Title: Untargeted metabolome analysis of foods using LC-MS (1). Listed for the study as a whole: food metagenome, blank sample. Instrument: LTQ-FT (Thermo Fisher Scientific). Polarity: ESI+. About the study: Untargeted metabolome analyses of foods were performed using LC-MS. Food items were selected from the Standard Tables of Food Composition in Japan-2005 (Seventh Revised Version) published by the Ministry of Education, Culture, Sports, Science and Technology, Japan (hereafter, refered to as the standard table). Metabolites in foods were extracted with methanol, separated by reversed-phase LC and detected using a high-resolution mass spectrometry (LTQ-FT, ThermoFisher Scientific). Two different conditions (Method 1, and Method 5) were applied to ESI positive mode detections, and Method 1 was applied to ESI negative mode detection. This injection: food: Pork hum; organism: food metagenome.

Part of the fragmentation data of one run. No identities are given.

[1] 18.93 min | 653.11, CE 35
306.11 [7] 323.99 [16] 330.15 [5] 420.14 [6] 499.97 [3] 518.14 [3] 524.05 [3] 542.11 [35] 555.20 [100] 635.08 [19]

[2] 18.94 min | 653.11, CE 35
306.11 [6] 307.19 [5] 323.94 [15] 325.06 [6] 330.17 [100] 403.14 [6] 421.22 [7] 501.06 [10] 542.17 [36] 543.19 [6] 555.24 [63] 556.31 [59] 635.14 [14] 636.15 [41]

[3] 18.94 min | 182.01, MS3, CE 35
136.05 [13] 165.04 [100]

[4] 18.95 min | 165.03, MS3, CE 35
119.03 [21] 122.97 [20] 147.00 [100]

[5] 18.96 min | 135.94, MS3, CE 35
90.90 [6] 119.00 [100]

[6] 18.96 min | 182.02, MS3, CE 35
136.04 [14] 165.00 [100]

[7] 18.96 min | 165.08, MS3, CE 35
118.96 [21] 122.92 [10] 146.91 [100]

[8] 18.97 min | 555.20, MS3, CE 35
226.16 [10] 372.09 [4] 420.23 [100] 537.31 [2]

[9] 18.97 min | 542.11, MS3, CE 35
268.10 [14] 330.17 [13] 348.13 [100] 444.12 [39] 446.72 [5] 523.78 [8] 525.65 [2]

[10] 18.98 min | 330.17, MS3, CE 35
136.04 [100] 202.11 [15] 232.18 [2] 312.05 [16]

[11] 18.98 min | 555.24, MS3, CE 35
149.00 [42] 175.68 [9] 227.08 [12] 251.32 [9] 420.34 [68] 421.19 [100]

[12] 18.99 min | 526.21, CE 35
164.93 [17] 182.01 [100] 183.08 [19] 344.40 [5] 345.07 [3]

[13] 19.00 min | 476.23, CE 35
147.01 [3] 164.98 [11] 182.98 [100] 344.06 [2] 344.96 [32]

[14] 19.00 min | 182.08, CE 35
135.97 [18] 164.91 [100]

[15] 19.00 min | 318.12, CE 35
136.92 [21] 165.01 [3] 181.97 [100]

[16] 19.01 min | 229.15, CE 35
69.93 [6] 113.97 [3] 123.96 [7] 141.96 [100] 170.00 [23]

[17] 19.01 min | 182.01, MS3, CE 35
136.07 [11] 165.01 [100]

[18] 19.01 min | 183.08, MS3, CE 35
128.81 [12] 165.10 [100]

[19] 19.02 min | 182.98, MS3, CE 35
128.91 [4] 146.90 [47] 164.92 [100]

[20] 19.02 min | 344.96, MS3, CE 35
326.72 [100]

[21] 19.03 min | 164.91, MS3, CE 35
118.99 [16] 123.01 [22] 146.89 [100]

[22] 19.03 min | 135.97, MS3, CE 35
90.91 [14] 118.98 [100]

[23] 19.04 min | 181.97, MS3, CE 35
136.06 [17] 165.01 [100]

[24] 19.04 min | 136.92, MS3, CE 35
93.94 [100] 133.92 [47]

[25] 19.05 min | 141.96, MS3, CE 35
69.91 [98] 95.93 [6] 106.20 [2] 113.91 [100] 118.71 [8]

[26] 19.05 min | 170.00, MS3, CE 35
88.53 [23] 141.88 [100]

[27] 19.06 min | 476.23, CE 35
147.13 [7] 164.91 [10] 183.03 [100] 344.80 [36] 345.49 [2] 458.01 [4]

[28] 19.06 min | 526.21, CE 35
165.02 [15] 181.97 [100] 182.96 [18] 344.81 [7] 440.20 [3]

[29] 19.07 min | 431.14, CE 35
137.03 [100] 227.11 [6] 299.86 [6] 302.38 [2] 370.71 [8] 375.05 [60] 376.49 [8] 385.73 [3] 395.13 [2] 413.27 [10] 422.85 [4]

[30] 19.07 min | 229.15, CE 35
69.91 [6] 113.95 [5] 124.00 [8] 142.02 [100] 169.97 [13]
